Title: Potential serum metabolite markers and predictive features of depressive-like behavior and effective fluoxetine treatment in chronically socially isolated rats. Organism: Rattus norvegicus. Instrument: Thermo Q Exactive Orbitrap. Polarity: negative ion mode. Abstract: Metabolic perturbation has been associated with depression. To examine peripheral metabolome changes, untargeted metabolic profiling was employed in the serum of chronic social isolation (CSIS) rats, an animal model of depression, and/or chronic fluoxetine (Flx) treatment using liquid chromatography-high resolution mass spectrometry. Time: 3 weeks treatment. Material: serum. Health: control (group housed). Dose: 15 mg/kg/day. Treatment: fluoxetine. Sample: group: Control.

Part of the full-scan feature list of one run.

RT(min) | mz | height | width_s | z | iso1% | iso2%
6.48 | 143.866 | 2.2e4 | 30 | - | - | -
6.54 | 480.115 | 3.2e5 | 13 | 1 | 22 | -
6.54 | 185.023 | 1.1e5 | 20 | - | - | -
6.54 | 164.837 | 9.0e4 | 27 | - | - | -
6.54 | 128.574 | 8.1e4 | 13 | - | - | -
6.54 | 582.272 | 5.0e4 | 17 | - | - | -
6.54 | 117.032 | 2.8e4 | 13 | - | - | -
6.54 | 158.848 | 1.6e4 | 23 | - | - | -
6.59 | 433.114 | 5.2e5 | 13 | 1 | 27 | -
6.59 | 453.096 | 2.5e5 | 10 | - | - | -
6.59 | 337.039 | 1.6e5 | 10 | - | - | -
6.59 | 266.067 | 1.1e5 | 13 | - | - | -
6.59 | 246.008 | 7.7e4 | 20 | - | - | -
6.59 | 203.068 | 7.5e4 | 20 | - | - | -
6.59 | 455.092 | 6.6e4 | 13 | - | - | -
6.59 | 281.619 | 6.0e4 | 13 | - | - | -
6.59 | 349.002 | 4.5e4 | 13 | - | - | -
6.59 | 295.013 | 3.9e4 | 17 | - | - | -
6.59 | 247.028 | 2.7e4 | 10 | - | - | -
6.59 | 255.992 | 2.5e4 | 20 | - | - | -
6.59 | 175.034 | 2.2e4 | 43 | - | - | -
6.59 | 135.031 | 2.2e4 | 50 | - | - | -
6.59 | 562.252 | 2.0e4 | 13 | - | - | -
6.59 | 221.013 | 2.0e4 | 27 | - | - | -
6.59 | 572.242 | 1.9e4 | 23 | - | - | -
6.59 | 219.051 | 1.5e4 | 40 | - | - | -
6.59 | 217.977 | 1.4e4 | 63 | - | - | -
6.59 | 145.015 | 1.3e4 | 33 | - | - | -
6.65 | 92.035 | 4.6e5 | 36 | - | - | -
6.65 | 356.099 | 4.4e5 | 13 | - | - | -
6.65 | 221.974 | 4.3e5 | 13 | - | - | -
6.65 | 376.643 | 4.2e5 | 13 | 2 | 48 | -
6.65 | 126.937 | 4.1e5 | 43 | - | - | -
6.65 | 86.000 | 3.9e5 | 60 | - | - | -
6.65 | 279.614 | 3.9e5 | 13 | 2 | 21 | -
6.65 | 269.088 | 3.8e5 | 13 | - | - | -
6.65 | 116.908 | 3.1e5 | 90 | - | - | -
6.65 | 132.869 | 2.8e5 | 37 | - | - | -
6.65 | 164.059 | 2.8e5 | 10 | - | - | -
6.65 | 301.056 | 2.8e5 | 20 | 1 | 12 | -
6.65 | 116.930 | 2.5e5 | 17 | - | - | -
6.65 | 176.029 | 2.3e5 | 20 | 1 | 16 | -
6.65 | 75.009 | 2.1e5 | 40 | - | - | -
6.65 | 122.977 | 2.1e5 | 20 | - | - | -
6.65 | 173.998 | 2.0e5 | 13 | - | - | -
6.65 | 164.040 | 1.9e5 | 10 | - | - | -
6.65 | 251.077 | 1.6e5 | 13 | - | - | -
6.65 | 221.067 | 1.5e5 | 17 | - | - | -
6.65 | 160.898 | 1.4e5 | 20 | - | - | -
6.65 | 66.010 | 1.4e5 | 36 | - | - | -
6.65 | 265.148 | 1.2e5 | 13 | - | - | -
6.65 | 157.015 | 1.2e5 | 20 | - | - | -
6.65 | 113.026 | 1.2e5 | 23 | - | - | -
6.65 | 230.997 | 1.2e5 | 13 | - | - | -
6.65 | 162.895 | 1.0e5 | 20 | - | - | -
6.65 | 345.040 | 1.0e5 | 10 | - | - | -
6.65 | 214.974 | 1.0e5 | 20 | - | - | -
6.65 | 511.172 | 9.1e4 | 13 | - | - | -
6.65 | 310.096 | 8.8e4 | 17 | - | - | -
6.65 | 120.902 | 8.6e4 | 90 | - | - | -
6.65 | 191.020 | 8.4e4 | 56 | - | - | -
6.65 | 324.965 | 8.4e4 | 13 | - | - | -
6.65 | 283.103 | 8.3e4 | 17 | - | - | -
6.65 | 277.054 | 7.9e4 | 13 | - | - | -
6.65 | 170.834 | 7.8e4 | 13 | - | - | -
6.65 | 325.900 | 7.3e4 | 13 | - | - | -
6.65 | 291.004 | 7.3e4 | 13 | - | - | -
6.65 | 228.010 | 6.8e4 | 13 | - | - | -
6.65 | 279.108 | 6.8e4 | 17 | - | - | -
6.65 | 498.289 | 6.8e4 | 13 | - | - | -
6.65 | 326.962 | 6.5e4 | 13 | - | - | -
6.65 | 110.977 | 6.1e4 | 17 | - | - | -
6.65 | 326.124 | 6.0e4 | 13 | - | - | -
6.65 | 115.005 | 5.8e4 | 20 | - | - | -
6.65 | 325.184 | 5.5e4 | 17 | - | - | -
6.65 | 177.041 | 5.3e4 | 53 | - | - | -
6.65 | 157.012 | 5.3e4 | 27 | - | - | -
6.65 | 168.837 | 5.2e4 | 13 | - | - | -
6.65 | 205.036 | 5.2e4 | 17 | - | - | -
6.65 | 311.169 | 5.1e4 | 13 | - | - | -
6.65 | 240.979 | 5.0e4 | 17 | - | - | -
6.65 | 218.067 | 5.0e4 | 17 | - | - | -
6.65 | 63.992 | 4.6e4 | 17 | - | - | -
6.65 | 291.109 | 4.3e4 | 17 | - | - | -
6.65 | 93.010 | 4.2e4 | 60 | - | - | -
6.65 | 189.041 | 4.0e4 | 20 | - | - | -
6.65 | 191.057 | 4.0e4 | 17 | - | - | -
6.65 | 309.174 | 3.9e4 | 20 | - | - | -
6.65 | 160.026 | 3.9e4 | 10 | - | - | -
6.65 | 172.831 | 3.6e4 | 13 | - | - | -
6.65 | 146.047 | 3.6e4 | 17 | - | - | -
6.65 | 117.930 | 3.3e4 | 17 | - | - | -
6.65 | 327.129 | 3.2e4 | 10 | - | - | -
6.65 | 166.015 | 3.2e4 | 107 | - | - | -
6.65 | 201.023 | 3.1e4 | 17 | - | - | -
6.65 | 339.200 | 3.1e4 | 30 | - | - | -
6.65 | 175.062 | 3.0e4 | 27 | - | - | -
6.65 | 204.052 | 2.8e4 | 17 | - | - | -
6.65 | 391.088 | 2.7e4 | 20 | - | - | -
6.65 | 88.005 | 2.7e4 | 57 | - | - | -
6.65 | 79.956 | 2.5e4 | 23 | - | - | -
6.65 | 94.982 | 2.5e4 | 13 | - | - | -
6.65 | 144.961 | 2.4e4 | 23 | - | - | -
6.65 | 206.997 | 2.3e4 | 17 | - | - | -
6.65 | 165.024 | 2.3e4 | 17 | - | - | -
6.65 | 328.960 | 2.2e4 | 13 | - | - | -
6.65 | 189.932 | 2.2e4 | 40 | - | - | -
6.65 | 62.985 | 2.1e4 | 17 | - | - | -
6.65 | 69.035 | 1.9e4 | 20 | - | - | -
6.65 | 165.907 | 1.9e4 | 23 | - | - | -
6.65 | 742.540 | 1.9e4 | 36 | - | - | -
6.65 | 204.088 | 1.9e4 | 67 | - | - | -
6.65 | 137.988 | 1.6e4 | 37 | - | - | -
6.65 | 178.978 | 1.5e4 | 73 | - | - | -
6.65 | 84.944 | 1.4e4 | 57 | - | - | -
6.70 | 222.081 | 3.0e5 | 13 | - | - | -
6.70 | 173.094 | 1.9e5 | 13 | - | - | -
6.70 | 168.035 | 1.9e5 | 13 | - | - | -
6.70 | 215.033 | 1.8e5 | 20 | - | - | -
6.70 | 790.541 | 1.1e5 | 10 | 1 | 43 | -
6.70 | 792.555 | 1.0e5 | 10 | 1 | 39 | 17
6.70 | 261.079 | 9.1e4 | 17 | - | - | -
6.70 | 277.073 | 8.0e4 | 17 | - | - | -
6.70 | 300.039 | 7.1e4 | 13 | - | - | -
6.70 | 287.926 | 7.1e4 | 13 | - | - | -
6.70 | 318.005 | 6.6e4 | 13 | - | - | -
6.70 | 197.013 | 6.5e4 | 13 | - | - | -
6.70 | 194.961 | 6.2e4 | 20 | - | - | -
6.70 | 327.109 | 6.1e4 | 17 | - | - | -
6.70 | 217.030 | 5.7e4 | 17 | - | - | -
6.70 | 140.011 | 5.5e4 | 10 | - | - | -
6.70 | 289.923 | 3.8e4 | 13 | - | - | -
6.70 | 159.031 | 3.7e4 | 20 | - | - | -
6.70 | 163.909 | 3.6e4 | 23 | - | - | -
6.70 | 373.035 | 3.5e4 | 20 | - | - | -
6.70 | 164.892 | 3.4e4 | 17 | - | - | -
6.70 | 731.390 | 3.3e4 | 10 | - | - | -
6.70 | 754.294 | 3.2e4 | 13 | - | - | -
6.70 | 96.961 | 2.4e4 | 50 | - | - | -
6.70 | 353.200 | 2.2e4 | 17 | - | - | -
6.70 | 82.946 | 1.8e4 | 40 | - | - | -
6.70 | 133.993 | 1.6e4 | 33 | - | - | -
6.70 | 164.048 | 1.4e4 | 87 | - | - | -
6.70 | 130.060 | 1.4e4 | 93 | - | - | -
6.70 | 126.032 | 1.3e4 | 93 | - | - | -
6.76 | 229.049 | 1.9e5 | 17 | - | - | -
6.76 | 808.550 | 1.2e5 | 13 | 1 | 52 | -
6.76 | 447.093 | 9.9e4 | 13 | - | - | -
6.76 | 187.862 | 6.7e4 | 13 | - | - | -
6.76 | 231.046 | 5.6e4 | 13 | - | - | -
6.76 | 239.078 | 5.6e4 | 27 | - | - | -
6.76 | 780.520 | 4.4e4 | 20 | - | - | -
6.76 | 291.089 | 3.2e4 | 13 | - | - | -
6.76 | 255.822 | 2.4e4 | 30 | - | - | -
6.76 | 204.945 | 9.9e3 | 40 | - | - | -
6.81 | 326.088 | 2.9e5 | 10 | 1 | 14 | -
6.81 | 126.937 | 2.7e5 | 27 | - | - | -
6.81 | 140.987 | 1.5e5 | 17 | - | - | -
6.81 | 322.093 | 1.1e5 | 17 | - | - | -
6.81 | 193.072 | 1.1e5 | 20 | - | - | -
6.81 | 89.003 | 6.4e4 | 40 | - | - | -
6.81 | 256.068 | 5.2e4 | 13 | - | - | -
6.81 | 89.042 | 1.3e4 | 47 | - | - | -
6.87 | 748.529 | 5.5e5 | 14 | 1 | 44 | -
6.87 | 445.078 | 4.8e5 | 10 | 1 | 22 | -
6.87 | 778.576 | 2.6e5 | 14 | 1 | 58 | -
6.87 | 774.545 | 2.0e5 | 14 | - | - | -
6.87 | 776.560 | 1.6e5 | 14 | 1 | 42 | -
6.87 | 203.038 | 1.3e5 | 20 | - | - | -
6.87 | 187.043 | 1.2e5 | 17 | - | - | -
6.87 | 197.067 | 1.0e5 | 14 | - | - | -
6.87 | 151.062 | 9.9e4 | 14 | - | - | -
6.87 | 162.042 | 7.1e4 | 14 | - | - | -
6.87 | 89.016 | 3.5e4 | 77 | - | - | -
6.87 | 219.032 | 3.2e4 | 17 | - | - | -
6.87 | 314.101 | 2.9e4 | 14 | - | - | -
6.87 | 166.052 | 2.6e4 | 40 | - | - | -
6.87 | 217.053 | 2.4e4 | 17 | - | - | -
6.92 | 278.124 | 5.3e5 | 14 | 1 | 14 | -
6.92 | 722.513 | 3.3e5 | 14 | - | - | -
6.92 | 341.120 | 1.8e5 | 14 | - | - | -
6.92 | 293.176 | 1.1e5 | 34 | - | - | -
6.92 | 158.083 | 9.6e4 | 20 | - | - | -
6.92 | 98.398 | 4.1e4 | 10 | - | - | -
6.92 | 284.138 | 4.1e4 | 10 | - | - | -
6.92 | 339.091 | 4.0e4 | 17 | - | - | -
6.92 | 234.135 | 3.4e4 | 14 | - | - | -
6.92 | 369.083 | 2.5e4 | 24 | - | - | -
6.92 | 217.977 | 1.8e4 | 24 | - | - | -
6.92 | 116.073 | 1.4e4 | 54 | - | - | -
6.92 | 221.155 | 1.1e4 | 30 | - | - | -
6.98 | 766.540 | 4.8e5 | 14 | 1 | 38 | 13
6.98 | 173.998 | 1.7e5 | 14 | 2 | 16 | -
6.98 | 883.534 | 1.4e5 | 17 | 1 | 50 | -
6.98 | 128.574 | 1.1e5 | 14 | - | - | -
6.98 | 459.093 | 1.0e5 | 10 | - | - | -
6.98 | 136.864 | 1.0e5 | 44 | - | - | -
6.98 | 214.974 | 1.0e5 | 14 | - | - | -
6.98 | 764.524 | 9.8e4 | 14 | 1 | 44 | -
6.98 | 280.622 | 9.4e4 | 14 | - | - | -
